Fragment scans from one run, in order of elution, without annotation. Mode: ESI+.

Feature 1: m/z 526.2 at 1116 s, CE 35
Peak	peak_mz	Height [%]
1	165.0	5
2	166.1	10
3	183.0	66
4	184.1	100
5	314.1	5
6	321.4	5
7	347.4	5
8	349.0	8
9	350.2	8
10	392.1	18

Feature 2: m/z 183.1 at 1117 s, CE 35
Peak	peak_mz	Height [%]
1	68.9	1
2	99.0	1
3	111.0	1
4	129.0	5
5	137.0	14
6	142.0	5
7	147.0	22
8	164.9	100

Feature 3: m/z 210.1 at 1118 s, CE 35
Peak	peak_mz	Height [%]
1	174.9	4
2	192.9	100

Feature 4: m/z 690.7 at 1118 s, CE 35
Peak	peak_mz	Height [%]
1	208.1	100
2	510.3	51
3	593.0	49

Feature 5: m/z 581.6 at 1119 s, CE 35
Peak	peak_mz	Height [%]
1	286.7	16
2	298.7	17
3	377.2	17
4	390.8	23
5	404.9	100
6	419.1	55
7	443.4	17
8	451.1	17
9	483.1	18
10	563.2	25

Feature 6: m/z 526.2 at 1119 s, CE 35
Peak	peak_mz	Height [%]
1	165.1	8
2	166.0	13
3	182.9	100
4	184.1	61
5	346.3	11
6	350.0	12
7	372.0	8
8	396.2	19
9	415.1	10
10	478.0	9

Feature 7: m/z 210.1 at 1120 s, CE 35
Peak	peak_mz	Height [%]
1	174.9	5
2	192.9	100

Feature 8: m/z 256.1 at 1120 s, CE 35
Peak	peak_mz	Height [%]
1	123.6	12
2	130.1	14
3	182.1	7
4	196.2	16
5	210.2	6
6	212.1	32
7	215.1	13
8	220.2	7
9	238.1	53
10	239.1	100

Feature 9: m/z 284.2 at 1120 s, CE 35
Peak	peak_mz	Height [%]
1	94.9	18
2	135.0	21
3	230.2	16
4	230.9	21
5	247.2	17
6	248.1	49
7	249.1	100
8	265.4	17
9	266.1	47
10	270.2	62

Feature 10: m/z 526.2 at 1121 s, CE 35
Peak	peak_mz	Height [%]
1	164.9	17
2	165.8	20
3	183.0	96
4	184.0	100
5	305.6	9
6	345.7	9
7	350.0	14
8	363.8	8
9	365.1	8
10	396.0	15

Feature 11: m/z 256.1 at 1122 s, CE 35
Peak	peak_mz	Height [%]
1	123.9	10
2	130.1	32
3	131.1	6
4	177.2	9
5	189.0	8
6	195.9	10
7	208.0	6
8	212.2	12
9	238.0	47
10	239.0	100

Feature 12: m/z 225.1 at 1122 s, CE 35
Peak	peak_mz	Height [%]
1	147.0	7
2	164.9	14
3	178.9	20
4	183.0	12
5	184.0	11
6	189.1	7
7	197.1	14
8	207.0	100
9	208.4	9
10	209.1	25

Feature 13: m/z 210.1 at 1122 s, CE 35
Peak	peak_mz	Height [%]
1	174.9	4
2	192.8	100

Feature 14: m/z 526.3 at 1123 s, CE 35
Peak	peak_mz	Height [%]
1	165.2	17
2	166.1	20
3	182.1	11
4	183.1	100
5	184.0	51
6	349.4	14
7	350.2	17
8	352.0	7
9	392.0	13
10	396.0	7

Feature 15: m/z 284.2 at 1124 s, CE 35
Peak	peak_mz	Height [%]
1	95.1	17
2	104.9	31
3	196.1	35
4	230.8	45
5	242.2	17
6	248.3	78
7	249.1	100
8	265.2	21
9	266.1	36
10	270.1	70

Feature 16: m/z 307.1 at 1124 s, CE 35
Peak	peak_mz	Height [%]
1	130.9	100
2	145.1	8
3	177.0	6
4	187.0	2
5	217.0	2
6	247.0	2
7	261.0	5
8	261.7	2
9	271.1	4
10	289.1	36

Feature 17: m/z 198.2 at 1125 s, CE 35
Peak	peak_mz	Height [%]
1	68.9	47
2	81.0	55
3	83.0	83
4	93.0	51
5	94.9	34
6	97.1	100
7	107.1	66
8	114.0	36
9	121.0	58
10	180.1	70

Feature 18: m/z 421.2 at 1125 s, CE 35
Peak	peak_mz	Height [%]
1	137.1	9
2	147.0	2
3	165.0	10
4	183.0	100
5	319.3	2
6	361.1	2
7	362.2	1
8	377.3	2
9	402.3	2
10	403.2	4

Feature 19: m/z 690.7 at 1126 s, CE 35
Peak	peak_mz	Height [%]
1	381.1	45
2	487.3	100
3	498.6	34
4	555.7	63
5	560.1	80
6	592.9	53
7	632.5	82

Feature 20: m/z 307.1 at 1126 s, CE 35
Peak	peak_mz	Height [%]
1	131.0	100
2	145.0	8
3	171.1	2
4	177.0	3
5	253.1	2
6	261.1	9
7	271.1	3
8	288.4	9
9	289.2	41
10	298.0	2

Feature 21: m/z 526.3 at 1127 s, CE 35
Peak	peak_mz	Height [%]
1	166.4	7
2	183.0	100
3	184.1	69
4	346.0	12
5	350.1	13
6	360.6	10
7	365.0	7
8	396.3	11
9	428.1	20
10	481.9	8

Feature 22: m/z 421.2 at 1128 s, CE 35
Peak	peak_mz	Height [%]
1	123.1	2
2	137.1	8
3	146.9	4
4	165.0	13
5	183.1	100
6	239.3	1
7	323.1	2
8	403.1	5

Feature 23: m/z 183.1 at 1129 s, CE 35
Peak	peak_mz	Height [%]
1	137.1	3
2	138.0	18
3	142.0	2
4	142.9	2
5	148.0	2
6	166.0	100

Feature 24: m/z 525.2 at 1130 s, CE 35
Peak	peak_mz	Height [%]
1	165.0	20
2	183.1	100
3	247.1	1
4	348.9	9
5	362.8	2
6	391.0	2
7	395.1	1
8	427.1	2
9	507.1	2

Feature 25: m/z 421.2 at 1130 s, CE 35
Peak	peak_mz	Height [%]
1	123.1	1
2	137.1	11
3	146.9	2
4	165.0	15
5	183.0	100
6	259.1	1
7	291.0	1
8	403.2	5

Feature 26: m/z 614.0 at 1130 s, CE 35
Peak	peak_mz	Height [%]
1	357.5	25
2	516.0	100
3	597.0	84

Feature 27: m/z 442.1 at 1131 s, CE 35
Peak	peak_mz	Height [%]
1	231.5	31
2	244.0	25
3	251.1	19
4	294.1	16
5	311.0	18
6	312.2	23
7	325.9	77
8	406.6	29
9	423.6	91
10	424.3	100

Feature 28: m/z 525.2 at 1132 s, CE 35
Peak	peak_mz	Height [%]
1	165.0	14
2	183.0	100
3	345.2	3
4	349.0	7
5	354.1	1
6	363.0	1
7	395.1	2
8	427.1	2
9	477.1	1

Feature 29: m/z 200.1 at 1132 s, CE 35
Peak	peak_mz	Height [%]
1	83.2	12
2	98.0	10
3	102.0	10
4	112.0	12
5	122.0	10
6	140.1	14
7	158.7	21
8	163.9	19
9	182.0	100
10	183.0	78

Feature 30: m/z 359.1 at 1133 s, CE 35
Peak	peak_mz	Height [%]
1	197.1	3
2	253.2	2
3	296.4	3
4	312.6	4
5	314.4	3
6	322.8	3
7	330.3	1
8	331.0	4
9	340.4	100
10	341.5	35

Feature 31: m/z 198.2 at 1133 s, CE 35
Peak	peak_mz	Height [%]
1	68.9	51
2	81.0	61
3	82.9	100
4	94.9	46
5	96.9	94
6	107.1	64
7	111.0	44
8	114.0	43
9	121.0	80
10	180.1	78

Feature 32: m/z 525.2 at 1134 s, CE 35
Peak	peak_mz	Height [%]
1	165.0	13
2	183.0	100
3	289.1	1
4	344.5	2
5	349.1	10
6	362.2	1
7	395.0	2
8	427.1	2
9	506.9	4

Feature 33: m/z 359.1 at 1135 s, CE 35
Peak	peak_mz	Height [%]
1	106.0	3
2	151.2	2
3	197.1	8
4	268.3	2
5	286.3	2
6	296.5	4
7	312.7	4
8	314.5	7
9	340.4	100
10	341.4	28

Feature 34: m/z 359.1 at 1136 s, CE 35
Peak	peak_mz	Height [%]
1	106.1	4
2	197.1	3
3	255.0	2
4	286.4	3
5	312.5	4
6	313.1	2
7	314.5	5
8	317.9	2
9	340.4	100
10	341.4	31

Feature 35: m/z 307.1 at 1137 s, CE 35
Peak	peak_mz	Height [%]
1	131.0	100
2	144.9	10
3	177.1	9
4	216.9	5
5	231.1	4
6	261.0	9
7	263.0	4
8	265.7	6
9	271.1	5
10	289.1	68

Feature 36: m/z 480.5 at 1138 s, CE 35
Peak	peak_mz	Height [%]
1	166.1	36
2	184.1	45
3	318.1	35
4	350.0	100
5	375.2	39
6	391.9	79
7	435.7	35
8	442.1	37
9	445.1	44
10	462.0	36

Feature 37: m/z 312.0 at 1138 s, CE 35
Peak	peak_mz	Height [%]
1	162.9	3
2	171.0	3
3	181.1	11
4	182.1	3
5	189.0	4
6	270.2	6
7	270.9	100
8	283.3	2
9	293.3	7
10	294.2	6

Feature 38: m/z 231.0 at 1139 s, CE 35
Peak	peak_mz	Height [%]
1	71.0	18
2	140.9	9
3	143.0	77
4	171.1	19
5	185.0	20
6	186.8	10
7	189.6	49
8	195.0	15
9	203.0	37
10	213.0	100

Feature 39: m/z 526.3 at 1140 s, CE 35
Peak	peak_mz	Height [%]
1	165.1	15
2	166.1	7
3	183.0	100
4	184.1	81
5	349.8	6
6	396.0	6
7	406.2	5
8	428.1	8
9	463.1	5
10	511.8	5

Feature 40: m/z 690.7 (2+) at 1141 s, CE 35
Peak	peak_mz	Height [%]
1	404.9	87
2	477.3	47
3	499.0	65
4	556.3	100

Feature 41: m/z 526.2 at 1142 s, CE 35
Peak	peak_mz	Height [%]
1	164.8	11
2	165.9	11
3	183.1	100
4	184.1	76
5	272.2	4
6	350.0	11
7	351.4	6
8	396.1	5
9	402.8	3
10	452.5	8

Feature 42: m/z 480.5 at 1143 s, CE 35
Peak	peak_mz	Height [%]
1	182.2	87
2	183.2	39
3	304.7	100
4	306.0	35
5	318.1	31
6	348.3	27
7	350.0	49
8	382.1	38
9	434.1	70
10	443.8	42

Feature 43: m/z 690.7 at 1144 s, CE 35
Peak	peak_mz	Height [%]
1	383.2	94
2	507.9	100
3	513.8	70
4	515.1	22
5	631.3	85

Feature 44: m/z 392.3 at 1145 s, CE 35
Peak	peak_mz	Height [%]
1	149.0	100
2	150.0	47
3	166.9	26
4	168.1	13
5	260.9	15
6	279.1	27
7	280.0	27
8	302.1	15
9	304.0	13
10	374.2	18

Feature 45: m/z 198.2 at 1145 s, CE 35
Peak	peak_mz	Height [%]
1	69.0	35
2	80.9	38
3	83.0	81
4	93.0	35
5	94.9	42
6	97.0	100
7	107.1	52
8	111.0	28
9	121.0	39
10	180.0	75

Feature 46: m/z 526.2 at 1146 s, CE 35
Peak	peak_mz	Height [%]
1	148.0	5
2	165.0	11
3	166.2	6
4	183.0	100
5	184.0	100
6	349.4	6
7	350.1	6
8	363.0	6
9	364.0	5
10	508.0	8

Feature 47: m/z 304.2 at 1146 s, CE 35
Peak	peak_mz	Height [%]
1	187.0	6
2	199.2	11
3	243.8	6
4	258.0	19
5	260.0	10
6	262.1	7
7	262.9	29
8	276.0	6
9	286.3	100
10	287.1	27

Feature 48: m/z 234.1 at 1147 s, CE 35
Peak	peak_mz	Height [%]
1	105.1	14
2	122.0	18
3	187.9	17
4	189.9	37
5	191.8	23
6	192.9	100
7	215.4	13
8	216.1	73
9	217.1	26
10	234.2	13

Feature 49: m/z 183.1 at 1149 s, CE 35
Peak	peak_mz	Height [%]
1	137.0	4
2	138.1	23
3	142.0	2
4	143.1	1
5	166.0	100

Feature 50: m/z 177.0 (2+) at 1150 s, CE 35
Peak	peak_mz	Height [%]
1	94.9	5
2	128.9	7
3	140.9	100
4	149.0	2
5	158.8	6

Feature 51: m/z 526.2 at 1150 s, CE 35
Peak	peak_mz	Height [%]
1	166.0	9
2	182.4	8
3	183.0	100
4	183.9	57
5	296.3	4
6	333.6	5
7	344.1	4
8	349.3	7
9	350.0	9
10	392.1	8

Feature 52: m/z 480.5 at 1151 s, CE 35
Peak	peak_mz	Height [%]
1	136.3	25
2	165.1	21
3	182.0	100
4	183.1	27
5	184.2	60
6	290.2	28
7	302.9	35
8	419.1	19
9	462.0	24
10	463.1	31

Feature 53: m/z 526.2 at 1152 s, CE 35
Peak	peak_mz	Height [%]
1	165.3	10
2	166.0	7
3	183.0	100
4	184.1	66
5	344.6	8
6	349.1	4
7	363.7	5
8	392.2	5
9	437.7	8
10	509.5	4

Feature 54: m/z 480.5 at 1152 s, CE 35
Peak	peak_mz	Height [%]
1	182.2	100
2	183.1	29
3	184.1	48
4	319.4	21
5	322.0	21
6	341.2	32
7	346.3	31
8	376.1	32
9	383.2	26
10	421.3	26

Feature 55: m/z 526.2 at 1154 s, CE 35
Peak	peak_mz	Height [%]
1	165.2	6
2	166.2	7
3	183.0	100
4	184.1	70
5	346.3	8
6	350.1	5
7	363.8	4
8	396.0	10
9	480.3	12
10	509.5	5

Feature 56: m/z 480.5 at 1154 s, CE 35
Peak	peak_mz	Height [%]
1	165.1	18
2	182.1	100
3	183.2	28
4	184.1	53
5	297.1	12
6	303.0	11
7	303.9	14
8	346.1	14
9	376.1	15
10	462.8	36

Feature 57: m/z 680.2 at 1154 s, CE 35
Peak	peak_mz	Height [%]
1	216.8	25
2	262.8	25
3	307.0	25
4	364.4	24
5	365.2	36
6	472.7	34
7	488.8	52
8	496.6	24
9	504.2	29
10	662.7	100

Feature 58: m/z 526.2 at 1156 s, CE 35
Peak	peak_mz	Height [%]
1	165.0	5
2	166.0	12
3	183.0	100
4	184.1	69
5	326.0	4
6	349.3	7
7	350.1	10
8	364.2	3
9	365.1	3
10	392.1	2

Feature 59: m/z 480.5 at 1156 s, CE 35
Peak	peak_mz	Height [%]
1	182.0	100
2	183.1	48
3	184.1	48
4	304.0	27
5	305.1	28
6	341.8	59
7	401.0	33
8	420.9	39
9	462.0	46
10	463.3	61

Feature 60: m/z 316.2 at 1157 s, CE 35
Peak	peak_mz	Height [%]
1	137.0	25
2	220.0	5
3	253.2	4
4	272.1	8
5	273.2	6
6	275.0	19
7	287.3	4
8	297.3	15
9	298.5	100
10	301.9	5

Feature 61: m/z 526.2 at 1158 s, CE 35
Peak	peak_mz	Height [%]
1	165.0	10
2	166.0	12
3	183.0	100
4	184.1	51
5	344.9	4
6	345.9	4
7	367.8	4
8	384.2	4
9	392.0	5
10	395.9	6

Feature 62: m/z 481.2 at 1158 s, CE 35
Peak	peak_mz	Height [%]
1	137.0	3
2	147.0	2
3	165.0	21
4	183.0	100
5	301.2	1
6	351.2	3
7	383.2	1
8	422.2	3
9	463.0	4

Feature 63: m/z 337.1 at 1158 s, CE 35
Peak	peak_mz	Height [%]
1	131.1	77
2	189.2	21
3	207.0	42
4	241.4	20
5	249.0	19
6	276.7	32
7	290.9	29
8	301.2	23
9	318.5	17
10	319.2	100

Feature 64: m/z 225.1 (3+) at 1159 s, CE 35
Peak	peak_mz	Height [%]
1	104.8	8
2	165.0	12
3	178.9	15
4	183.2	8
5	183.9	9
6	189.0	9
7	197.0	15
8	207.0	100
9	208.3	8
10	209.1	29

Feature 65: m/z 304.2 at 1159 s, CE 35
Peak	peak_mz	Height [%]
1	199.1	11
2	242.1	11
3	245.3	9
4	258.0	25
5	262.8	22
6	275.2	9
7	286.2	75
8	287.0	100
9	289.1	8
10	295.1	25

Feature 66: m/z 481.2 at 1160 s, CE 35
Peak	peak_mz	Height [%]
1	137.0	2
2	147.0	4
3	165.0	21
4	183.1	100
5	304.9	2
6	351.0	2
7	421.9	2

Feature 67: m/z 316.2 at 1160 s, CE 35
Peak	peak_mz	Height [%]
1	137.0	18
2	270.2	10
3	271.1	24
4	273.1	10
5	274.1	20
6	275.0	22
7	297.2	20
8	298.3	100
9	299.0	71
10	307.1	10

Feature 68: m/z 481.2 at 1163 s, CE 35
Peak	peak_mz	Height [%]
1	137.1	5
2	147.0	5
3	165.0	20
4	183.0	100
5	347.1	1
6	351.0	1
7	383.3	2
8	463.2	4

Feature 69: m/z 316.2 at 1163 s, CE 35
Peak	peak_mz	Height [%]
1	137.0	22
2	183.1	5
3	228.1	5
4	241.1	6
5	270.1	7
6	275.0	15
7	288.3	5
8	297.4	15
9	298.6	100
10	299.7	4

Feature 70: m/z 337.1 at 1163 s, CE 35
Peak	peak_mz	Height [%]
1	124.9	16
2	131.1	71
3	173.0	19
4	175.0	30
5	207.1	58
6	291.1	27
7	301.2	15
8	309.0	23
9	319.0	100
10	337.0	28

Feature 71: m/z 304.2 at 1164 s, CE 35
Peak	peak_mz	Height [%]
1	199.1	12
2	215.8	12
3	229.8	22
4	257.9	24
5	258.8	9
6	262.9	48
7	274.4	16
8	285.3	15
9	286.3	83
10	287.1	100

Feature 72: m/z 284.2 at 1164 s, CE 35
Peak	peak_mz	Height [%]
1	104.9	22
2	127.0	7
3	230.9	31
4	238.0	8
5	239.1	9
6	248.3	51
7	249.0	100
8	265.4	16
9	266.1	27
10	270.1	33

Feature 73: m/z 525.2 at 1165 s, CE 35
Peak	peak_mz	Height [%]
1	165.0	16
2	183.0	100
3	324.7	2
4	345.1	1
5	349.2	2
6	362.6	4
7	391.0	1
8	409.1	2
9	427.2	1
10	507.1	1

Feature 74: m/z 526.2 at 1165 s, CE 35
Peak	peak_mz	Height [%]
1	165.1	11
2	183.0	100
3	184.1	85
4	258.1	3
5	306.0	7
6	345.8	7
7	348.9	5
8	350.2	19
9	352.1	7
10	509.0	7

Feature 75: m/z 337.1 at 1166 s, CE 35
Peak	peak_mz	Height [%]
1	131.1	100
2	175.1	21
3	189.1	20
4	207.1	40
5	223.1	9
6	277.3	10
7	290.9	17
8	308.1	19
9	319.0	96
10	336.9	18

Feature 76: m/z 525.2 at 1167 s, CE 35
Peak	peak_mz	Height [%]
1	165.0	17
2	183.0	100
3	345.0	2
4	349.0	3
5	362.6	4
6	363.3	2
7	395.0	1

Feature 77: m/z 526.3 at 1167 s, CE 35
Peak	peak_mz	Height [%]
1	164.9	27
2	166.0	25
3	182.3	29
4	183.0	100
5	184.1	78
6	333.8	7
7	349.2	4
8	363.9	22
9	365.1	6
10	461.4	6

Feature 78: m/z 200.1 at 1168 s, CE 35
Peak	peak_mz	Height [%]
1	97.4	13
2	98.0	10
3	100.9	10
4	122.0	13
5	154.1	16
6	158.0	11
7	158.9	32
8	172.0	14
9	182.0	100
10	183.0	92

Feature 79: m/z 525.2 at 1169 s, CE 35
Peak	peak_mz	Height [%]
1	165.0	15
2	183.0	100
3	333.0	1
4	349.1	4
5	362.8	2
6	507.1	2

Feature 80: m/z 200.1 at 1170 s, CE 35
Peak	peak_mz	Height [%]
1	83.2	7
2	122.1	13
3	127.0	9
4	128.0	7
5	154.0	13
6	158.9	13
7	172.2	7
8	176.9	9
9	182.1	81
10	183.0	100

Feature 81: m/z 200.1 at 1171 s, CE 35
Peak	peak_mz	Height [%]
1	68.9	11
2	83.0	12
3	84.0	11
4	85.9	8
5	98.0	8
6	154.1	11
7	158.9	18
8	164.0	16
9	182.0	100
10	183.0	81

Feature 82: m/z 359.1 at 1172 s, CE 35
Peak	peak_mz	Height [%]
1	106.1	4
2	197.2	4
3	251.2	2
4	270.7	2
5	286.4	4
6	312.4	5
7	314.6	10
8	317.1	3
9	340.4	100
10	341.3	38

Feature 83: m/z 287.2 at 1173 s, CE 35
Peak	peak_mz	Height [%]
1	124.9	100
2	174.9	9
3	187.1	9
4	202.4	14
5	203.1	29
6	225.0	12
7	241.1	14
8	243.0	7
9	246.1	6
10	269.0	41

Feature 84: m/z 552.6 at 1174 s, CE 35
Peak	peak_mz	Height [%]
1	184.4	24
2	270.4	33
3	354.8	42
4	360.8	14
5	375.6	16
6	391.0	43
7	410.0	28
8	421.9	100
9	533.6	56
10	535.4	34

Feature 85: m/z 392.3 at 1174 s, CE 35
Peak	peak_mz	Height [%]
1	149.0	100
2	150.0	57
3	166.9	43
4	183.1	15
5	260.7	16
6	278.8	23
7	280.1	48
8	302.0	27
9	332.4	18
10	374.0	25

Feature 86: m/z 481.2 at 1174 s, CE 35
Peak	peak_mz	Height [%]
1	138.0	4
2	147.1	6
3	165.0	24
4	166.0	15
5	183.0	100
6	184.0	64
7	347.8	5
8	352.2	6
9	421.8	7
10	423.1	6

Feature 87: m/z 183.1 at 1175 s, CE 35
Peak	peak_mz	Height [%]
1	129.0	2
2	137.0	18
3	141.9	3
4	147.0	13
5	165.0	100

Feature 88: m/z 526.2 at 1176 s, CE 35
Peak	peak_mz	Height [%]
1	165.0	12
2	166.2	6
3	183.0	82
4	184.0	100
5	307.4	5
6	348.7	10
7	363.8	10
8	381.0	4
9	427.8	4
10	508.3	6

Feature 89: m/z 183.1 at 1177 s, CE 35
Peak	peak_mz	Height [%]
1	129.0	2
2	137.1	19
3	142.0	3
4	147.0	12
5	165.0	100

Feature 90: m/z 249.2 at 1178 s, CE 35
Peak	peak_mz	Height [%]
1	100.8	6
2	114.8	35
3	117.0	9
4	132.9	5
5	173.0	100
6	174.9	12
7	177.0	3
8	193.0	7
9	202.9	5
10	231.1	49

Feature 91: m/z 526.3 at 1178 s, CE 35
Peak	peak_mz	Height [%]
1	165.1	14
2	166.1	9
3	183.0	80
4	184.1	100
5	345.4	4
6	390.0	5
7	392.0	5
8	481.4	6
9	508.0	8
10	508.7	5

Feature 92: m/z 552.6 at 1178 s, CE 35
Peak	peak_mz	Height [%]
1	313.4	27
2	370.0	24
3	372.1	9
4	377.8	10
5	422.0	67
6	423.0	24
7	506.5	13
8	508.1	54
9	525.4	13
10	535.1	100

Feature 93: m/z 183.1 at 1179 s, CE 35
Peak	peak_mz	Height [%]
1	129.0	3
2	137.0	18
3	141.9	3
4	147.1	14
5	165.0	100

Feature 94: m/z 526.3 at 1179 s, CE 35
Peak	peak_mz	Height [%]
1	165.1	21
2	166.0	9
3	183.0	100
4	184.0	82
5	381.1	4
6	390.8	4
7	428.2	6
8	462.0	4
9	497.4	4
10	509.0	4

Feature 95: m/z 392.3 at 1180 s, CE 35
Peak	peak_mz	Height [%]
1	148.9	100
2	150.0	69
3	166.9	38
4	168.0	7
5	260.9	18
6	278.9	13
7	279.9	44
8	333.1	16
9	345.7	9
10	374.1	24

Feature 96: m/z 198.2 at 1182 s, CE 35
Peak	peak_mz	Height [%]
1	69.0	51
2	81.0	59
3	82.9	90
4	93.0	52
5	95.0	54
6	97.0	100
7	107.0	65
8	111.0	43
9	121.0	54
10	180.0	81

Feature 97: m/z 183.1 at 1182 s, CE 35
Peak	peak_mz	Height [%]
1	137.1	2
2	138.1	21
3	142.0	1
4	142.9	2
5	166.0	100

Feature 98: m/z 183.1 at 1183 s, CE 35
Peak	peak_mz	Height [%]
1	129.0	3
2	137.0	18
3	142.0	3
4	147.0	16
5	165.0	100

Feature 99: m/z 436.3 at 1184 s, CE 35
Peak	peak_mz	Height [%]
1	149.1	2
2	183.3	2
3	253.1	3
4	320.3	2
5	368.2	2
6	371.1	2
7	376.2	2
8	376.9	2
9	391.0	100
10	391.8	3

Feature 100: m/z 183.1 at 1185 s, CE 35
Peak	peak_mz	Height [%]
1	68.9	1
2	129.0	2
3	137.0	18
4	141.9	4
5	147.0	16
6	165.0	100

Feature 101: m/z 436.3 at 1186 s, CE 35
Peak	peak_mz	Height [%]
1	149.2	2
2	165.9	3
3	183.9	3
4	278.7	2
5	302.1	3
6	331.0	2
7	337.9	2
8	348.2	2
9	391.0	100
10	392.0	3

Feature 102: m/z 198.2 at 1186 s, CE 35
Peak	peak_mz	Height [%]
1	69.0	45
2	81.0	56
3	83.0	100
4	93.1	47
5	94.9	32
6	97.1	75
7	107.1	49
8	110.9	31
9	121.0	55
10	180.1	72

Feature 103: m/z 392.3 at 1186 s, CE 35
Peak	peak_mz	Height [%]
1	149.0	100
2	149.9	54
3	167.0	18
4	168.1	15
5	279.9	22
6	301.8	14
7	333.1	19
8	346.0	12
9	347.2	16
10	373.6	15

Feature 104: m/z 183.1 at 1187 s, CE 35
Peak	peak_mz	Height [%]
1	129.0	3
2	137.0	19
3	141.9	3
4	147.0	15
5	164.9	100

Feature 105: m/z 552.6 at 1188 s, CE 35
Peak	peak_mz	Height [%]
1	237.2	38
2	332.0	78
3	352.3	53
4	362.0	61
5	390.3	48
6	408.1	53
7	417.2	44
8	423.2	55
9	463.7	46
10	535.3	100

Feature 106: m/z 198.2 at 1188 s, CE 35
Peak	peak_mz	Height [%]
1	69.0	36
2	81.0	50
3	83.0	100
4	93.0	35
5	95.0	46
6	97.0	88
7	107.0	48
8	111.0	45
9	121.0	60
10	180.0	85

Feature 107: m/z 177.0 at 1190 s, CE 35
Peak	peak_mz	Height [%]
1	95.0	5
2	117.0	1
3	128.9	7
4	131.1	2
5	141.0	100
6	149.0	6
7	158.9	11

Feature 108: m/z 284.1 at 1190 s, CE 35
Peak	peak_mz	Height [%]
1	95.0	27
2	104.9	37
3	126.8	16
4	231.0	43
5	247.3	28
6	248.4	100
7	249.1	83
8	265.3	56
9	266.2	56
10	270.2	49

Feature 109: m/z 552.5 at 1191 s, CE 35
Peak	peak_mz	Height [%]
1	193.0	27
2	315.2	24
3	326.1	22
4	370.0	26
5	418.2	59
6	422.1	73
7	446.2	28
8	462.2	100
9	506.0	24
10	534.2	23

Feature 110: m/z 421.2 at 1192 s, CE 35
Peak	peak_mz	Height [%]
1	122.9	2
2	131.1	2
3	137.0	8
4	165.0	13
5	183.0	100
6	201.4	1
7	323.0	1
8	377.0	1
9	391.2	2
10	403.4	3

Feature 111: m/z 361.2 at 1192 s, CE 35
Peak	peak_mz	Height [%]
1	199.1	21
2	229.2	16
3	231.1	27
4	272.9	19
5	315.0	37
6	324.5	40
7	325.7	55
8	342.4	36
9	343.2	100
10	343.9	32

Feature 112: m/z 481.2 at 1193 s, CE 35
Peak	peak_mz	Height [%]
1	137.1	3
2	147.0	5
3	165.0	15
4	182.9	100
5	463.1	1

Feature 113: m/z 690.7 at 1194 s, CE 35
Peak	peak_mz	Height [%]
1	322.4	100
2	513.8	55
3	560.1	49

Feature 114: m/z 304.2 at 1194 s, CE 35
Peak	peak_mz	Height [%]
1	198.5	8
2	230.2	7
3	241.0	8
4	258.0	23
5	259.3	12
6	263.0	14
7	285.6	24
8	286.6	100
9	287.3	15
10	295.8	12

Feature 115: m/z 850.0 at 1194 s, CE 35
Peak	peak_mz	Height [%]
1	590.1	100

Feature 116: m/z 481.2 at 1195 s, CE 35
Peak	peak_mz	Height [%]
1	137.1	4
2	147.0	3
3	165.0	19
4	183.0	100

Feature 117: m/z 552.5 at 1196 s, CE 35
Peak	peak_mz	Height [%]
1	223.0	84
2	253.2	96
3	359.9	47
4	408.3	45
5	410.0	61
6	421.9	100
7	436.0	42
8	445.4	59
9	463.8	59
10	534.5	56

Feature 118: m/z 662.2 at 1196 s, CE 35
Peak	peak_mz	Height [%]
1	269.0	15
2	287.1	65
3	305.0	54
4	322.8	35
5	415.1	15
6	433.0	12
7	450.9	46
8	478.5	55
9	479.2	100
10	510.6	10

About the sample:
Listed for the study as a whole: Petroselinum crispum, blank sample
Acquired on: LTQ-FT (Thermo Fisher Scientific)
Sample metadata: treatment: greenhouse grown, 15N labeled; organism: Petroselinum crispum; tissue: shoot
Title: LC-MS analysis of parsley
Accession: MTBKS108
